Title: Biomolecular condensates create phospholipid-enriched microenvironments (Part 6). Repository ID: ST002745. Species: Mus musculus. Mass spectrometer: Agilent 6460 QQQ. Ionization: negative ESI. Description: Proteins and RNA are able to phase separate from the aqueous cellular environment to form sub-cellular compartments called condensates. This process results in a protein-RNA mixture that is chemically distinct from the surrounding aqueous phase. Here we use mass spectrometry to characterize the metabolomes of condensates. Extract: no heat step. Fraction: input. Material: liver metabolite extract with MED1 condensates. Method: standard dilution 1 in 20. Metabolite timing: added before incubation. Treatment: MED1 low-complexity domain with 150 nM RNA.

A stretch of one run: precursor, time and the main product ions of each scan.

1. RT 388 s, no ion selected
"mass/charge","Abund [%]"
"241.000","100"

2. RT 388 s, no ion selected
"mass/charge","Abund [%]"
"255.200","100"

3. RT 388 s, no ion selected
"mass/charge","Abund [%]"
"255.200","100"

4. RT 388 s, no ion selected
"mass/charge","Abund [%]"
"255.200","100"

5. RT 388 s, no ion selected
"mass/charge","Abund [%]"
"255.200","100"

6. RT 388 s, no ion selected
"mass/charge","Abund [%]"
"288.290","100"

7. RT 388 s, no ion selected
"mass/charge","Abund [%]"
"241.200","100"

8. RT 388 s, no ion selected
"mass/charge","Abund [%]"
"241.000","100"

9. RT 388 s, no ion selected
"mass/charge","Abund [%]"
"255.200","100"

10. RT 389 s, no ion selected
"mass/charge","Abund [%]"
"255.200","100"

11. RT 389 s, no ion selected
"mass/charge","Abund [%]"
"255.200","100"

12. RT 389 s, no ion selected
"mass/charge","Abund [%]"
"255.200","100"
